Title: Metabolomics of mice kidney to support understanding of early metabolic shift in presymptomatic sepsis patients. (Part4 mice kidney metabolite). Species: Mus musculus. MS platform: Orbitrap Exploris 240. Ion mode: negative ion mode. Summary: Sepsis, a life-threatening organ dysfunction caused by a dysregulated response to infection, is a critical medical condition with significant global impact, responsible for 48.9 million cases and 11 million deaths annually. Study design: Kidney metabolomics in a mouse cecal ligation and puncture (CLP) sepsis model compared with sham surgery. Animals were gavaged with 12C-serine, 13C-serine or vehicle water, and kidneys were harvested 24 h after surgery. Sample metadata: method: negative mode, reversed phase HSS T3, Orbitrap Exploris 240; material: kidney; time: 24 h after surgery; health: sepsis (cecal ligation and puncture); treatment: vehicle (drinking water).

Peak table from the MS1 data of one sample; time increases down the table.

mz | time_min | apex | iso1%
358.071 | 5.79 | 1.1e5 | -
403.183 | 5.79 | 8.5e4 | -
393.214 | 5.79 | 8.1e4 | -
354.078 | 5.79 | 8.0e4 | -
308.000 | 5.80 | 5.5e5 | 8
454.220 | 5.80 | 3.9e5 | 20
543.108 | 5.80 | 3.4e5 | 26
272.023 | 5.80 | 3.3e5 | -
507.131 | 5.80 | 3.2e5 | -
194.046 | 5.80 | 3.1e5 | -
308.988 | 5.80 | 2.7e5 | -
726.242 | 5.80 | 2.3e5 | -
344.965 | 5.80 | 2.0e5 | -
589.285 | 5.80 | 1.7e5 | -
350.172 | 5.80 | 1.6e5 | -
719.851 | 5.80 | 1.6e5 | 68
288.067 | 5.80 | 1.4e5 | -
615.289 | 5.80 | 1.2e5 | -
313.026 | 5.80 | 1.1e5 | -
596.293 | 5.80 | 1.0e5 | -
100.004 | 5.80 | 9.7e4 | -
417.953 | 5.80 | 8.6e4 | -
386.015 | 5.80 | 8.1e4 | -
466.223 | 5.81 | 4.5e5 | 36
380.183 | 5.81 | 1.7e5 | 31
491.273 | 5.81 | 1.6e5 | -
331.141 | 5.81 | 1.6e5 | -
380.031 | 5.81 | 1.2e5 | -
350.136 | 5.81 | 1.1e5 | -
377.182 | 5.81 | 1.1e5 | -
230.997 | 5.81 | 9.7e4 | -
386.204 | 5.81 | 8.6e4 | -
370.002 | 5.81 | 8.1e4 | -
272.162 | 5.82 | 5.1e5 | 13
348.160 | 5.82 | 3.2e5 | -
578.217 | 5.82 | 1.4e5 | -
274.141 | 5.82 | 1.3e5 | -
567.783 | 5.82 | 1.2e5 | -
505.288 | 5.82 | 1.2e5 | -
226.120 | 5.82 | 1.2e5 | -
638.856 | 5.82 | 1.2e5 | 88
316.151 | 5.82 | 1.1e5 | -
877.454 | 5.82 | 1.0e5 | 93
204.124 | 5.82 | 9.6e4 | -
365.159 | 5.82 | 9.4e4 | -
329.183 | 5.82 | 9.1e4 | -
434.204 | 5.82 | 8.3e4 | -
352.151 | 5.82 | 7.8e4 | -
456.294 | 5.83 | 4.0e5 | 20
402.178 | 5.83 | 2.3e5 | -
560.775 | 5.83 | 2.0e5 | 62
400.170 | 5.83 | 1.8e5 | -
823.467 | 5.83 | 1.7e5 | 84
338.136 | 5.83 | 1.3e5 | -
322.003 | 5.83 | 1.3e5 | -
452.129 | 5.83 | 1.1e5 | -
366.015 | 5.85 | 3.3e5 | -
227.104 | 5.85 | 2.7e5 | -
332.032 | 5.85 | 2.3e5 | -
473.187 | 5.85 | 2.1e5 | -
355.987 | 5.85 | 2.1e5 | -
395.170 | 5.85 | 1.9e5 | -
130.087 | 5.85 | 1.6e5 | -
741.427 | 5.85 | 1.5e5 | -
298.141 | 5.85 | 1.0e5 | -
538.300 | 5.85 | 9.2e4 | -
457.192 | 5.85 | 7.9e4 | -
325.989 | 5.86 | 4.9e5 | -
344.183 | 5.86 | 3.7e5 | -
549.235 | 5.86 | 3.5e5 | 24
327.986 | 5.86 | 3.3e5 | -
318.149 | 5.86 | 2.2e5 | -
473.147 | 5.86 | 1.8e5 | -
420.235 | 5.86 | 1.5e5 | -
380.230 | 5.86 | 1.4e5 | -
343.199 | 5.86 | 1.4e5 | -
509.124 | 5.86 | 1.0e5 | -
595.358 | 5.86 | 8.9e4 | -
301.050 | 5.87 | 2.9e5 | -
291.021 | 5.87 | 2.3e5 | -
300.041 | 5.87 | 2.2e5 | -
494.141 | 5.87 | 1.9e5 | -
371.230 | 5.87 | 1.7e5 | -
305.081 | 5.87 | 1.6e5 | -
269.112 | 5.87 | 1.3e5 | -
326.997 | 5.87 | 1.2e5 | -
342.052 | 5.87 | 1.1e5 | -
290.013 | 5.87 | 1.1e5 | -
303.050 | 5.87 | 9.8e4 | -
399.272 | 5.87 | 9.6e4 | -
157.135 | 5.87 | 9.6e4 | -
344.051 | 5.87 | 9.2e4 | -
202.122 | 5.87 | 9.0e4 | -
421.221 | 5.87 | 8.6e4 | -
317.093 | 5.87 | 8.1e4 | -
328.994 | 5.87 | 7.9e4 | -
433.267 | 5.88 | 4.6e5 | -
486.179 | 5.88 | 3.9e5 | -
522.156 | 5.88 | 2.9e5 | -
873.991 | 5.88 | 1.6e5 | 84
